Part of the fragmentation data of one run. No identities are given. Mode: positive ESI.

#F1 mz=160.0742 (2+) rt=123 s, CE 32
> 56.9649(9)
> 84.9597(24)
> 102.9482(7)
> 110.0715(11)
> 113.0229(7)
> 130.5551(6)
> 131.9833(9)
> 132.0827(7)
> 132.9565(9)
> 133.0170(6)
> 145.9982(9)
> 160.0757(100)
> 177.9575(7)
> 179.0229(7)

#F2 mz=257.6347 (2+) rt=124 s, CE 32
> 70.0653(34)
> 72.0808(39)
> 84.0445(76)
> 86.0965(33)
> 102.0551(38)
> 112.0873(23)
> 130.0501(19)
> 158.1176(66)
> 183.1128(100)
> 211.1083(21)
> 212.1282(52)
> 286.1507(45)
> 304.1609(24)
> 367.2080(44)

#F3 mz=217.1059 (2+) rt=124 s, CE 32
> 70.0652(9)
> 74.0601(22)
> 84.0444(100)
> 85.0285(10)
> 102.0544(8)
> 116.0706(98)
> 170.9141(18)
> 175.1192(27)
> 186.9696(7)
> 188.9247(19)
> 199.0983(19)
> 202.9644(18)
> 286.1512(44)
> 304.1615(22)

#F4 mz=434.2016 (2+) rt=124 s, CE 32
> 84.0446(14)
> 84.0808(21)
> 110.0715(53)
> 129.1024(52)
> 239.1149(9)
> 240.1370(12)
> 257.1244(8)
> 355.1590(8)
> 360.6747(10)
> 374.6736(9)
> 383.6790(8)
> 425.1977(12)
> 425.6944(13)
> 434.2020(100)

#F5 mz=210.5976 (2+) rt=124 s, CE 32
> 56.0498(25)
> 58.0657(9)
> 74.0601(51)
> 84.0448(20)
> 110.0714(49)
> 136.0762(12)
> 143.0022(17)
> 149.9621(8)
> 156.0770(100)
> 164.1064(20)
> 229.0005(15)
> 299.1138(7)
> 301.1295(18)
> 319.1405(20)

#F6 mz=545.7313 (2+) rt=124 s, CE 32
> 84.0444(13)
> 84.0808(19)
> 101.0709(10)
> 110.0713(36)
> 129.1023(24)
> 195.0869(15)
> 227.0656(8)
> 276.1546(11)
> 355.1238(7)
> 472.2038(18)
> 472.7054(7)
> 536.7277(9)
> 537.2270(7)
> 545.7318(100)

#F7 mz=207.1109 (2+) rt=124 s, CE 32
> 56.9650(11)
> 74.9754(6)
> 84.9597(8)
> 86.0966(5)
> 86.9756(10)
> 104.1069(5)
> 110.0712(10)
> 143.0015(30)
> 161.0121(68)
> 178.9857(18)
> 179.0219(100)
> 189.0073(31)
> 197.0333(16)
> 243.1096(5)

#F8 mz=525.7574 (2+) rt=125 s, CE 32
> 84.0444(11)
> 84.0809(6)
> 101.0708(10)
> 110.0715(19)
> 120.0808(6)
> 129.1020(9)
> 221.1024(4)
> 227.0659(5)
> 355.1230(5)
> 431.2719(11)
> 481.2320(4)
> 517.2464(7)
> 525.7601(100)
> 568.3358(8)

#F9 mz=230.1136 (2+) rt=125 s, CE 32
> 56.0497(44)
> 74.0601(100)
> 84.0446(71)
> 110.0727(81)
> 166.0606(37)
> 171.0759(35)
> 195.0767(39)
> 196.0606(80)
> 213.0870(39)
> 243.1086(37)
> 244.1114(44)
> 251.1510(35)
> 252.1530(55)
> 357.1947(36)

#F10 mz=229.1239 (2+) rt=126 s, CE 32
> 56.0498(47)
> 58.0653(17)
> 74.0600(99)
> 84.0446(63)
> 110.0713(100)
> 166.0615(48)
> 223.1557(13)
> 225.0975(33)
> 234.1236(29)
> 243.1085(62)
> 249.1358(24)
> 251.1502(77)
> 338.1826(20)
> 356.1915(36)

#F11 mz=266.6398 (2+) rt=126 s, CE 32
> 70.0652(29)
> 72.0809(54)
> 84.0445(69)
> 102.0553(37)
> 112.0871(21)
> 115.0866(12)
> 130.0496(21)
> 157.1095(14)
> 183.1129(100)
> 184.1107(17)
> 239.1505(11)
> 286.1505(52)
> 304.1604(35)
> 367.2084(45)

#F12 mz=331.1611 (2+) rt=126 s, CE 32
> 70.0289(40)
> 72.0808(63)
> 84.0808(21)
> 101.0708(14)
> 129.1023(100)
> 145.0608(21)
> 173.0556(18)
> 226.1189(35)
> 239.1500(20)
> 240.1338(25)
> 262.1398(22)
> 372.1877(18)
> 373.1721(30)
> 390.1978(16)

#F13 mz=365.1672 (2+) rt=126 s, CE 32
> 70.0651(58)
> 84.0445(100)
> 84.0809(35)
> 87.0552(26)
> 88.0391(28)
> 102.0552(15)
> 110.0715(60)
> 116.0707(39)
> 129.1027(29)
> 181.0620(27)
> 195.0867(20)
> 358.8175(24)
> 424.6868(30)
> 501.2375(15)

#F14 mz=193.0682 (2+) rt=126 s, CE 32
> 56.0498(25)
> 84.9596(7)
> 88.0216(15)
> 100.9909(5)
> 128.9856(6)
> 129.0183(6)
> 136.0619(100)
> 137.0649(6)
> 146.9971(7)
> 165.0079(10)
> 170.0654(51)
> 170.5676(9)
> 174.9919(7)
> 284.0818(11)

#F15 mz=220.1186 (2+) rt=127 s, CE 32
> 56.0498(10)
> 60.0811(18)
> 84.0443(13)
> 85.0285(100)
> 86.0319(52)
> 87.0329(73)
> 110.0714(21)
> 160.0689(14)
> 161.0702(57)
> 166.0600(6)
> 225.0981(5)
> 243.1096(8)
> 249.1336(6)
> 251.1513(7)

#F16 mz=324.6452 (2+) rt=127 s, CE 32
> 60.0447(55)
> 72.0809(58)
> 84.0446(86)
> 84.0809(60)
> 87.0552(48)
> 106.0500(59)
> 110.0715(34)
> 129.1026(100)
> 154.0494(47)
> 175.1200(42)
> 293.1377(47)
> 304.1634(49)
> 316.1382(35)
> 433.2008(36)

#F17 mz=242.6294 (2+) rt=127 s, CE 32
> 60.0448(13)
> 84.0805(12)
> 86.0966(24)
> 104.1070(55)
> 110.0715(100)
> 156.0774(24)
> 173.1283(35)
> 183.9125(46)
> 196.9201(11)
> 201.9222(15)
> 225.0983(22)
> 227.9370(10)
> 249.0981(11)
> 267.1096(12)

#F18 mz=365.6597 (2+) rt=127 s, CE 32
> 70.0290(13)
> 70.0652(100)
> 84.0443(34)
> 84.0811(15)
> 87.0553(45)
> 88.0393(28)
> 98.0242(10)
> 110.0714(20)
> 116.0706(66)
> 138.0554(11)
> 184.0721(11)
> 348.1451(11)
> 386.2130(10)
> 501.2402(20)

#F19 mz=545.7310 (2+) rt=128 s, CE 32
> 84.0445(13)
> 84.0809(19)
> 101.0711(10)
> 110.0715(38)
> 129.1024(23)
> 167.0927(7)
> 195.0876(14)
> 227.0680(7)
> 276.1552(9)
> 472.2049(14)
> 472.7091(7)
> 536.7262(9)
> 537.2282(6)
> 545.7322(100)

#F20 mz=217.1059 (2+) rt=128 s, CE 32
> 74.0600(18)
> 84.0444(88)
> 85.0285(100)
> 116.0706(75)
> 155.0017(12)
> 159.0654(28)
> 170.9140(18)
> 173.0132(13)
> 175.1190(26)
> 188.9236(21)
> 199.0973(19)
> 202.9641(18)
> 286.1508(40)
> 304.1610(17)

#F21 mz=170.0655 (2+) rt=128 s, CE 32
> 56.0498(17)
> 61.0110(5)
> 88.0216(16)
> 115.0214(2)
> 136.0619(100)
> 137.0649(4)
> 236.0784(4)

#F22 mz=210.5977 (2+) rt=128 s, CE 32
> 56.0499(28)
> 58.0654(8)
> 74.0602(52)
> 84.0446(19)
> 110.0717(50)
> 136.0758(11)
> 149.9621(9)
> 156.0771(100)
> 164.1068(35)
> 196.9218(8)
> 229.0018(19)
> 273.1343(7)
> 301.1287(20)
> 319.1389(16)

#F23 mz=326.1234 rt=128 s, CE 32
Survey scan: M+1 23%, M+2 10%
> 107.0495(19)
> 110.0718(31)
> 123.0442(24)
> 136.0756(30)
> 147.0443(14)
> 148.0755(28)
> 165.0545(36)
> 182.0806(23)
> 194.0811(14)
> 260.0919(31)
> 278.1021(14)
> 280.1181(53)
> 308.1131(59)
> 326.1210(100)

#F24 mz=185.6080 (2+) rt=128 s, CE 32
> 74.0600(4)
> 84.0445(28)
> 96.0444(8)
> 97.0284(6)
> 98.0601(8)
> 124.0396(4)
> 126.0551(100)
> 127.0391(5)
> 138.0551(65)
> 140.1077(4)
> 144.0656(43)
> 144.9978(4)
> 156.0776(8)
> 168.0658(19)

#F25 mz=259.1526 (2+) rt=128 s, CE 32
> 84.0444(100)
> 84.0808(26)
> 86.0966(15)
> 102.0550(22)
> 129.1018(18)
> 130.0501(49)
> 130.0851(18)
> 148.0604(31)
> 159.1217(16)
> 196.1436(13)
> 197.1282(24)
> 213.1314(18)
> 241.0813(45)
> 250.1479(21)

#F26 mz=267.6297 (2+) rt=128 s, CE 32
> 70.0652(41)
> 72.0808(62)
> 74.0597(34)
> 84.0445(100)
> 102.0556(36)
> 110.0712(56)
> 112.0868(27)
> 156.0763(25)
> 183.1131(69)
> 184.1159(36)
> 250.1019(36)
> 286.1476(26)
> 304.1610(45)
> 305.1640(23)

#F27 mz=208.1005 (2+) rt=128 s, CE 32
> 70.0653(7)
> 84.0446(100)
> 110.0721(7)
> 116.0714(13)
> 161.9617(20)
> 162.0952(11)
> 175.1190(22)
> 179.9725(10)
> 189.9549(9)
> 190.0985(16)
> 190.9498(10)
> 208.1030(20)
> 286.1525(34)
> 304.1610(11)

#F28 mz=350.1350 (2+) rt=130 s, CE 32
> 84.0446(36)
> 84.0811(25)
> 110.0717(26)
> 129.1026(10)
> 226.1028(23)
> 226.5968(17)
> 235.1105(13)
> 247.1091(12)
> 247.6031(11)
> 283.6167(50)
> 284.1088(38)
> 292.6221(54)
> 341.6237(21)
> 350.1347(100)

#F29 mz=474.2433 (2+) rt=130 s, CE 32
> 84.0444(10)
> 84.0809(34)
> 102.0546(9)
> 110.0714(57)
> 129.1024(81)
> 145.0622(11)
> 204.1341(14)
> 209.1399(17)
> 240.1347(13)
> 431.8570(10)
> 465.7380(8)
> 474.2430(100)
> 593.2596(8)
> 616.2881(8)

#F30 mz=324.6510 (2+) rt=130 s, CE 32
> 72.0809(100)
> 74.0599(38)
> 84.0445(89)
> 84.0811(64)
> 87.0555(71)
> 88.0395(34)
> 110.0716(59)
> 129.1020(89)
> 175.1194(59)
> 293.1351(61)
> 304.1630(88)
> 315.6498(50)
> 316.1390(47)
> 433.2032(58)

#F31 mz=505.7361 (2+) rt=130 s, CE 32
> 84.0446(6)
> 84.0814(5)
> 110.0719(25)
> 129.1026(9)
> 147.0772(5)
> 159.0763(16)
> 234.1074(9)
> 404.7068(9)
> 431.2695(7)
> 439.2201(6)
> 474.7388(6)
> 483.7414(100)
> 484.2466(33)
> 568.3344(7)

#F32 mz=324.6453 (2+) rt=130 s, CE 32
> 72.0812(100)
> 74.0599(40)
> 84.0439(89)
> 84.0810(66)
> 87.0556(82)
> 88.0395(47)
> 110.0719(55)
> 129.1024(84)
> 175.1200(66)
> 293.1364(62)
> 304.1630(73)
> 315.6487(41)
> 316.1388(76)
> 433.2083(51)

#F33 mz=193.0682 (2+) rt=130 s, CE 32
> 56.0498(20)
> 61.0110(3)
> 88.0217(14)
> 100.9909(2)
> 115.0211(2)
> 136.0619(100)
> 137.0639(3)
> 170.0655(50)
> 170.5676(7)
> 236.0782(4)
> 284.0809(11)

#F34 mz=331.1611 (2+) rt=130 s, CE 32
> 70.0289(48)
> 72.0809(69)
> 84.0808(22)
> 129.1024(100)
> 145.0612(25)
> 173.0556(20)
> 226.1185(40)
> 239.1515(23)
> 240.1340(30)
> 262.1398(27)
> 372.1863(19)
> 373.1727(39)
> 390.1986(19)
> 546.2848(15)

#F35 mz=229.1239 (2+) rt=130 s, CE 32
> 56.0498(45)
> 58.0652(21)
> 74.0601(100)
> 84.0443(57)
> 110.0715(98)
> 142.0868(35)
> 166.0617(46)
> 210.9908(21)
> 225.0983(37)
> 234.1246(25)
> 243.1092(64)
> 251.1498(67)
> 338.1834(23)
> 356.1915(37)

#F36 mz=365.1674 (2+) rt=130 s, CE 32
> 70.0653(31)
> 84.0444(100)
> 84.0808(37)
> 87.0552(15)
> 88.0395(18)
> 102.0547(16)
> 110.0718(51)
> 116.0706(19)
> 129.1025(25)
> 181.0608(24)
> 195.0858(15)
> 227.0661(16)
> 358.8153(25)
> 424.6897(28)

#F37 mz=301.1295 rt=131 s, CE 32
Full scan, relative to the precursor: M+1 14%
> 70.0653(3)
> 82.0528(2)
> 83.0605(2)
> 110.0714(44)
> 136.0756(12)
> 166.0609(9)
> 228.1133(15)
> 267.0181(2)
> 268.9974(2)
> 273.1344(11)
> 283.0499(11)
> 284.1049(5)
> 285.0281(6)
> 301.1334(100)

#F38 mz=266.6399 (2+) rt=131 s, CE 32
> 70.0655(29)
> 72.0809(100)
> 84.0445(76)
> 102.0552(35)
> 110.0716(47)
> 112.0866(20)
> 156.0766(23)
> 183.1131(68)
> 239.1493(26)
> 276.6287(19)
> 286.1505(25)
> 304.1613(18)
> 367.2095(19)
> 433.2049(30)

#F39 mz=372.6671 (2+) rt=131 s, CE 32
> 70.0652(28)
> 84.0443(18)
> 84.0809(28)
> 87.0556(10)
> 88.0396(11)
> 110.0715(20)
> 116.0709(19)
> 120.0808(100)
> 129.1024(45)
> 154.0503(17)
> 336.0813(13)
> 447.9010(23)
> 448.2370(10)
> 501.2393(11)

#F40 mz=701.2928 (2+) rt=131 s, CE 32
> 110.0714(30)
> 129.1029(4)
> 136.0871(13)
> 164.0817(6)
> 167.0934(4)
> 195.0891(5)
> 251.1145(6)
> 276.1560(4)
> 494.1990(4)
> 605.7629(8)
> 670.2949(10)
> 670.7896(6)
> 679.2983(100)
> 679.7968(48)

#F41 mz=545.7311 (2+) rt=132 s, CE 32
> 84.0444(13)
> 84.0808(19)
> 101.0709(9)
> 110.0715(36)
> 129.1024(22)
> 167.0925(7)
> 195.0872(12)
> 227.0663(7)
> 276.1552(9)
> 472.2039(16)
> 472.7085(7)
> 536.7262(9)
> 537.2234(7)
> 545.7316(100)

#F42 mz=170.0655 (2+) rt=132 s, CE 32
> 56.0496(16)
> 61.0112(5)
> 88.0215(13)
> 105.9351(4)
> 114.9713(3)
> 115.0207(3)
> 124.0407(4)
> 124.0761(4)
> 124.1125(5)
> 136.0619(100)
> 137.0645(3)
> 152.0454(3)
> 152.0728(4)
> 236.0788(3)

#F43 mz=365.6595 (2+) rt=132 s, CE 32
> 70.0291(19)
> 70.0652(100)
> 84.0444(49)
> 84.0806(18)
> 87.0553(53)
> 88.0392(32)
> 110.0714(27)
> 116.0706(71)
> 129.1020(11)
> 181.0609(11)
> 185.0551(15)
> 386.2124(14)
> 425.1889(14)
> 501.2379(30)

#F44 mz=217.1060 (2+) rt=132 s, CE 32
> 60.0811(10)
> 74.0600(14)
> 84.0445(80)
> 85.0285(100)
> 116.0708(64)
> 159.0659(27)
> 170.9144(18)
> 173.0122(10)
> 175.1201(21)
> 188.9233(17)
> 199.0969(17)
> 202.9647(15)
> 286.1512(36)
> 304.1592(15)

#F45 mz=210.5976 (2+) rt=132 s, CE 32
> 56.0498(26)
> 58.0657(8)
> 74.0602(48)
> 84.0450(20)
> 110.0713(44)
> 136.0761(14)
> 149.9620(10)
> 156.0770(100)
> 164.1067(18)
> 183.9117(7)
> 196.9208(11)
> 229.0016(20)
> 301.1342(19)
> 319.1397(19)

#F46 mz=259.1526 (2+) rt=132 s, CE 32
> 84.0444(100)
> 84.0809(61)
> 86.0964(28)
> 102.0551(34)
> 129.0674(17)
> 129.1022(40)
> 130.0506(42)
> 130.0861(41)
> 147.1125(31)
> 148.0605(22)
> 196.1441(33)
> 197.1285(55)
> 241.0820(35)
> 250.1480(46)

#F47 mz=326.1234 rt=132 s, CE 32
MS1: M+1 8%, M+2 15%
> 107.0495(21)
> 123.0440(27)
> 136.0759(36)
> 147.0436(19)
> 148.0761(22)
> 165.0547(44)
> 182.0817(21)
> 250.1078(21)
> 260.0917(25)
> 278.1018(43)
> 280.1182(50)
> 296.1125(18)
> 308.1126(51)
> 326.1216(100)

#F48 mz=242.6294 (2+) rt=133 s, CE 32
> 60.0444(15)
> 84.0804(15)
> 86.0963(23)
> 104.1071(87)
> 110.0713(100)
> 156.0769(26)
> 173.1290(38)
> 183.9121(81)
> 201.9232(24)
> 225.0967(26)
> 227.9400(21)
> 229.0039(13)
> 249.1005(15)
> 267.1085(16)

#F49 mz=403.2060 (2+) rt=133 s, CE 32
> 72.0805(32)
> 74.0600(68)
> 84.0442(100)
> 84.0811(66)
> 101.0707(32)
> 110.0719(27)
> 119.0814(48)
> 129.1025(49)
> 130.0496(74)
> 147.0760(84)
> 199.0708(20)
> 230.1135(20)
> 234.1099(21)
> 576.3049(32)

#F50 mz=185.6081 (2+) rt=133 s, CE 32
> 60.0445(4)
> 84.0444(29)
> 96.0439(6)
> 97.0284(3)
> 98.0602(9)
> 124.0393(4)
> 126.0551(100)
> 127.0394(5)
> 138.0551(62)
> 144.0656(42)
> 144.9974(5)
> 156.0778(9)
> 168.0656(19)
> 203.9383(3)

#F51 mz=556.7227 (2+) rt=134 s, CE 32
> 84.0443(6)
> 84.0806(9)
> 101.0711(3)
> 110.0714(17)
> 129.1024(8)
> 276.1578(3)
> 326.1361(3)
> 435.1850(4)
> 483.1964(10)
> 483.6981(4)
> 492.2138(9)
> 506.1529(3)
> 547.7177(5)
> 556.7216(100)

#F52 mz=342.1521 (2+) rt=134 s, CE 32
> 72.0808(42)
> 84.0440(27)
> 84.0807(32)
> 101.0704(17)
> 110.0718(44)
> 129.1024(52)
> 225.9615(14)
> 240.1365(15)
> 257.1628(13)
> 262.1390(21)
> 267.8119(14)
> 333.6368(23)
> 342.1509(100)
> 661.3066(31)

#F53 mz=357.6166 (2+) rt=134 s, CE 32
> 70.0287(59)
> 70.0654(92)
> 84.0445(73)
> 84.0808(100)
> 88.0399(33)
> 110.0716(98)
> 116.0707(53)
> 129.1018(51)
> 136.0488(43)
> 291.6024(41)
> 292.0944(31)
> 300.6087(87)
> 340.1073(32)
> 349.1184(38)

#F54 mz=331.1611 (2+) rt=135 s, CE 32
> 70.0288(40)
> 72.0808(67)
> 84.0810(21)
> 129.1023(100)
> 145.0609(24)
> 173.0558(21)
> 226.1187(41)
> 239.1498(23)
> 240.1349(29)
> 262.1400(24)
> 372.1870(20)
> 373.1718(32)
> 390.1974(17)
> 546.2864(14)

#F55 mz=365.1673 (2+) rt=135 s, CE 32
> 70.0652(43)
> 84.0445(100)
> 84.0809(32)
> 87.0553(24)
> 88.0393(23)
> 102.0544(16)
> 110.0716(56)
> 116.0707(36)
> 129.1023(26)
> 181.0612(29)
> 195.0875(19)
> 358.8154(23)
> 424.1863(12)
> 424.6922(26)

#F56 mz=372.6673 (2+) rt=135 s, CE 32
> 70.0653(100)
> 84.0445(26)
> 87.0554(36)
> 88.0393(29)
> 102.0551(18)
> 116.0707(70)
> 120.0810(42)
> 129.1021(37)
> 154.0498(46)
> 216.0978(17)
> 308.0879(16)
> 336.0834(33)
> 355.6415(20)
> 501.2406(33)

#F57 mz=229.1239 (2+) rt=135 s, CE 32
> 56.0497(43)
> 70.0656(33)
> 74.0601(99)
> 84.0445(67)
> 110.0716(96)
> 142.0865(100)
> 166.0615(47)
> 210.9916(32)
> 225.0985(37)
> 230.9975(51)
> 243.1085(60)
> 247.0118(44)
> 251.1498(73)
> 356.1928(33)

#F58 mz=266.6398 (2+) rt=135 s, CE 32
> 70.0652(34)
> 72.0808(100)
> 84.0445(76)
> 102.0549(33)
> 110.0713(56)
> 112.0870(19)
> 156.0768(29)
> 183.1128(77)
> 239.1514(28)
> 276.6301(24)
> 285.6330(20)
> 286.1488(27)
> 367.2093(24)
> 433.2033(33)

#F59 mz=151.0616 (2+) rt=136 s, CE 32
> 56.9425(20)
> 72.9372(41)
> 74.9528(36)
> 86.9528(19)
> 88.9324(13)
> 88.9685(65)
> 90.9479(27)
> 100.9321(13)
> 102.9480(11)
> 104.9635(100)
> 118.9427(35)
> 122.9737(8)
> 132.9583(29)
> 151.0615(17)

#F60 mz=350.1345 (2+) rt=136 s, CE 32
> 84.0446(23)
> 84.0806(23)
> 110.0713(31)
> 129.1024(14)
> 226.1029(39)
> 226.5965(17)
> 235.1086(14)
> 247.1087(13)
> 283.6159(51)
> 284.1114(37)
> 292.6215(49)
> 293.1208(11)
> 341.6250(13)
> 350.1358(100)

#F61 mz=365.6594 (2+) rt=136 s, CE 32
> 70.0290(22)
> 70.0652(100)
> 84.0445(37)
> 84.0811(11)
> 87.0553(58)
> 88.0395(30)
> 110.0717(22)
> 116.0706(74)
> 168.0301(9)
> 185.0558(25)
> 255.1093(10)
> 386.2159(13)
> 501.2412(36)
> 616.2549(12)

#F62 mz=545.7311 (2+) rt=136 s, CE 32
> 84.0444(13)
> 84.0808(20)
> 101.0710(11)
> 110.0714(36)
> 129.1023(23)
> 167.0935(7)
> 195.0877(14)
> 227.0665(8)
> 276.1545(9)
> 355.1257(7)
> 472.2050(18)
> 472.7070(7)
> 536.7260(8)
> 545.7315(100)

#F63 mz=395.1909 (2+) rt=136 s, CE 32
> 72.0808(7)
> 75.0554(8)
> 84.0446(21)
> 84.0808(26)
> 110.0718(15)
> 120.0809(100)
> 121.0845(8)
> 129.1024(49)
> 240.1331(9)
> 262.1388(7)
> 337.1535(12)
> 373.1730(8)
> 476.9113(17)
> 477.2431(14)

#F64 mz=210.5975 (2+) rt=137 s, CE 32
> 56.0497(25)
> 58.0656(9)
> 74.0602(49)
> 84.0439(19)
> 110.0714(51)
> 136.0754(15)
> 149.9614(11)
> 156.0770(100)
> 164.1079(9)
> 194.9418(9)
> 196.9214(9)
> 229.0011(21)
> 301.1293(15)
> 319.1417(21)

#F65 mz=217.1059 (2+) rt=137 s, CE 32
> 70.0654(10)
> 74.0600(19)
> 84.0445(100)
> 85.0288(10)
> 116.0707(81)
> 170.9145(20)
> 171.0139(10)
> 175.1194(29)
> 186.9689(11)
> 188.9226(19)
> 199.0966(22)
> 202.9641(19)
> 286.1512(43)
> 304.1606(17)

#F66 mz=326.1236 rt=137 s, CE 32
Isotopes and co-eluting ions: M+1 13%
> 107.0492(22)
> 110.0721(20)
> 119.0494(14)
> 123.0435(27)
> 136.0758(31)
> 147.0434(18)
> 148.0756(26)
> 165.0549(39)
> 182.0812(23)
> 260.0919(29)
> 278.1013(27)
> 280.1176(52)
> 308.1131(63)
> 326.1210(100)

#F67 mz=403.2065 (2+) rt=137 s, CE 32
> 72.0807(32)
> 74.0601(77)
> 84.0446(85)
> 84.0806(43)
> 101.0707(28)
> 102.0546(21)
> 119.0816(53)
> 129.1018(37)
> 130.0502(80)
> 147.0766(100)
> 230.1128(34)
> 234.1084(34)
> 403.2112(45)
> 576.2952(30)

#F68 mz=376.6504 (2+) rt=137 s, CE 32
> 84.0445(82)
> 84.0809(29)
> 102.0552(21)
> 110.0714(35)
> 129.1026(15)
> 181.0620(14)
> 249.5969(21)
> 252.0554(14)
> 305.1099(13)
> 328.1238(20)
> 369.6347(19)
> 371.1306(19)
> 376.6505(100)
> 443.1675(17)

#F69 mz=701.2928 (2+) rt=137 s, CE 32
> 110.0715(33)
> 129.1027(5)
> 136.0867(15)
> 164.0829(7)
> 195.0887(5)
> 251.1151(8)
> 266.1634(4)
> 276.1561(4)
> 494.2039(4)
> 605.7758(7)
> 670.3005(9)
> 670.7928(7)
> 679.2993(100)
> 679.7969(50)

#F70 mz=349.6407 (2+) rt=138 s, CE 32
> 74.0602(24)
> 84.0445(38)
> 88.0392(32)
> 110.0715(100)
> 120.0661(31)
> 136.0394(28)
> 140.0342(27)
> 158.0443(18)
> 203.0656(22)
> 221.1034(27)
> 239.1130(22)
> 249.0983(27)
> 341.1274(22)
> 368.1554(23)

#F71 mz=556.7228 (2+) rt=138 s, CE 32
> 84.0448(4)
> 84.0809(9)
> 101.0714(3)
> 110.0717(19)
> 129.1025(10)
> 195.0865(3)
> 345.1611(4)
> 435.1808(4)
> 483.1942(13)
> 483.6942(5)
> 492.2103(7)
> 547.7167(5)
> 548.2141(4)
> 556.7224(100)

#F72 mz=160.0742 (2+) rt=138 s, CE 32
> 84.9598(38)
> 102.9487(9)
> 110.0717(11)
> 113.0232(7)
> 118.0648(7)
> 130.5551(8)
> 131.9823(12)
> 132.0810(7)
> 132.9562(9)
> 133.0166(9)
> 136.0756(6)
> 145.9980(10)
> 160.0757(100)
> 177.9591(9)

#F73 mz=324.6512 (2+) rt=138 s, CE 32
> 72.0808(96)
> 84.0443(100)
> 87.0552(63)
> 110.0718(46)
> 129.1021(62)
> 130.0502(47)
> 164.0821(41)
> 175.1200(69)
> 293.1350(55)
> 304.1613(57)
> 315.6469(30)
> 316.1426(48)
> 415.1917(26)
> 433.2039(42)

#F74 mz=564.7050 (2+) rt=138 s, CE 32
> 84.0444(5)
> 84.0809(8)
> 110.0715(22)
> 249.5984(11)
> 305.1136(5)
> 378.1472(7)
> 482.1722(6)
> 482.6719(5)
> 491.1786(28)
> 491.6768(12)
> 500.1830(11)
> 555.7019(8)
> 556.1907(6)
> 564.7064(100)

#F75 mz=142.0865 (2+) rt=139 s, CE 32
> 69.0341(7)
> 84.0810(5)
> 86.0602(10)
> 96.0444(7)
> 96.0807(19)
> 98.9589(5)
> 110.0719(12)
> 114.0914(17)
> 114.1298(6)
> 124.0763(13)
> 125.0237(14)
> 142.0865(100)
> 144.7285(5)
> 187.4651(5)

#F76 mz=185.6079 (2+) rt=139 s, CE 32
> 60.0448(3)
> 84.0445(26)
> 96.0444(6)
> 97.0291(4)
> 98.0602(10)
> 124.0391(5)
> 126.0551(100)
> 127.0388(4)
> 138.0550(65)
> 144.0656(42)
> 144.9978(7)
> 156.0774(9)
> 168.0658(19)
> 171.9976(3)

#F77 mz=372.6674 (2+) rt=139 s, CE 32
> 70.0652(100)
> 84.0444(10)
> 87.0554(36)
> 88.0395(27)
> 102.0550(15)
> 116.0707(71)
> 196.0610(9)
> 216.0985(19)
> 326.1237(15)
> 334.6373(9)
> 355.6413(24)
> 386.2108(13)
> 501.2414(31)
> 630.2729(11)

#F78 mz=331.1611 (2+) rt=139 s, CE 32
> 70.0288(39)
> 72.0809(69)
> 84.0807(30)
> 129.1024(100)
> 145.0605(19)
> 169.0585(14)
> 173.0558(16)
> 226.1193(37)
> 239.1516(20)
> 240.1356(32)
> 262.1393(26)
> 372.1883(19)
> 373.1725(39)
> 390.2032(16)

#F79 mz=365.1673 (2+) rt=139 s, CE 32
> 70.0652(34)
> 84.0445(100)
> 84.0809(33)
> 87.0557(20)
> 88.0395(22)
> 102.0549(16)
> 110.0716(54)
> 116.0709(25)
> 129.1027(24)
> 181.0609(26)
> 195.0859(17)
> 358.8139(15)
> 424.6924(21)
> 501.2387(14)

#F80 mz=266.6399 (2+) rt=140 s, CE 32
> 70.0653(37)
> 72.0808(100)
> 84.0446(78)
> 102.0557(35)
> 110.0714(72)
> 112.0868(25)
> 156.0772(31)
> 183.1130(72)
> 239.1512(23)
> 276.6315(18)
> 285.6347(25)
> 286.1492(28)
> 367.2119(24)
> 433.2024(29)

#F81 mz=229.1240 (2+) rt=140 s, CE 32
> 56.0500(34)
> 70.0652(36)
> 74.0601(69)
> 84.0445(59)
> 110.0718(67)
> 142.0863(100)
> 166.0617(36)
> 210.9885(39)
> 225.0977(23)
> 230.9997(63)
> 243.1094(39)
> 247.0115(38)
> 251.1509(42)
> 356.1924(23)

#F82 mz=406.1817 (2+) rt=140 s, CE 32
> 72.0811(19)
> 84.0445(55)
> 84.0809(22)
> 102.0550(38)
> 110.0715(100)
> 129.1024(23)
> 159.0767(15)
> 217.0809(20)
> 229.0816(17)
> 257.0756(26)
> 383.6834(24)
> 397.1769(46)
> 397.6734(19)
> 406.1870(92)

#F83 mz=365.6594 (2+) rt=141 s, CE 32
> 70.0290(23)
> 70.0652(100)
> 84.0446(17)
> 87.0553(55)
> 88.0394(29)
> 116.0706(71)
> 168.0293(13)
> 185.0566(24)
> 255.1092(13)
> 272.1346(10)
> 386.2151(14)
> 501.2386(42)
> 502.2249(8)
> 616.2580(12)

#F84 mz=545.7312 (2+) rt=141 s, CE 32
> 84.0446(8)
> 84.0809(14)
> 110.0715(100)
> 129.1021(16)
> 164.1187(9)
> 195.0865(8)
> 209.1398(20)
> 237.1349(11)
> 472.2058(10)
> 493.2476(8)
> 540.5762(8)
> 545.7330(57)
> 700.8152(16)
> 750.3511(7)

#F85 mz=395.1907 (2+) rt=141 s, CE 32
> 72.0809(28)
> 84.0445(52)
> 84.0811(31)
> 102.0551(24)
> 129.1023(100)
> 181.0603(17)
> 226.0762(21)
> 239.1504(19)
> 240.1339(37)
> 262.1394(31)
> 336.1666(17)
> 337.1508(61)
> 373.1721(37)
> 390.1991(22)

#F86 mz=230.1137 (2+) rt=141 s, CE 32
> 82.0654(27)
> 84.0446(48)
> 110.0599(100)
> 116.0708(46)
> 128.0708(30)
> 156.5871(77)
> 165.5919(24)
> 171.0763(37)
> 175.1192(52)
> 195.0761(53)
> 196.0604(100)
> 213.0872(45)
> 286.1515(38)
> 304.1609(25)

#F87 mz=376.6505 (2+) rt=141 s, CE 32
> 70.0652(8)
> 84.0445(30)
> 84.0809(17)
> 87.0551(6)
> 102.0553(7)
> 110.0715(16)
> 129.1027(13)
> 252.0587(11)
> 328.1258(15)
> 368.1403(9)
> 376.6508(100)
> 378.6431(6)
> 443.1629(6)
> 501.2393(16)

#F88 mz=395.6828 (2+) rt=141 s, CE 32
> 72.0809(37)
> 84.0445(57)
> 84.0809(33)
> 101.0709(18)
> 102.0550(26)
> 129.1023(100)
> 226.0748(19)
> 239.1504(23)
> 240.1337(39)
> 262.1403(33)
> 337.1505(61)
> 372.1877(20)
> 373.1721(43)
> 390.1982(22)

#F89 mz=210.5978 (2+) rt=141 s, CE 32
> 56.0500(31)
> 58.0652(9)
> 74.0602(59)
> 84.0445(20)
> 110.0714(50)
> 136.0757(13)
> 149.9606(13)
> 156.0771(100)
> 164.1084(11)
> 192.1039(7)
> 196.9204(10)
> 228.9991(25)
> 301.1288(20)
> 319.1395(23)

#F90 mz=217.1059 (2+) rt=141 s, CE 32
> 70.0652(12)
> 74.0602(17)
> 84.0445(100)
> 85.0286(15)
> 116.0707(93)
> 170.9141(18)
> 175.1190(24)
> 186.9687(15)
> 188.9236(20)
> 199.1001(24)
> 202.9640(23)
> 217.1097(58)
> 286.1509(41)
> 304.1610(19)

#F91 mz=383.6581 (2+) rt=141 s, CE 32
> 60.0446(6)
> 70.0657(7)
> 72.0809(4)
> 84.0445(8)
> 84.0806(4)
> 86.0964(3)
> 110.0714(13)
> 129.1024(3)
> 204.0861(3)
> 335.1308(12)
> 375.1414(5)
> 375.6385(3)
> 383.6580(100)
> 386.2115(4)

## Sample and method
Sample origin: Homo sapiens
Acquired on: Thermo Q Exactive HF-X Orbitrap
Preparation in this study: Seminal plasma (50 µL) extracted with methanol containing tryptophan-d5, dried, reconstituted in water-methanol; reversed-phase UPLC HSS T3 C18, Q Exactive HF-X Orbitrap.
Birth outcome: Not-live birth
Material: seminal plasma
Clinical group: low semen quality
Sample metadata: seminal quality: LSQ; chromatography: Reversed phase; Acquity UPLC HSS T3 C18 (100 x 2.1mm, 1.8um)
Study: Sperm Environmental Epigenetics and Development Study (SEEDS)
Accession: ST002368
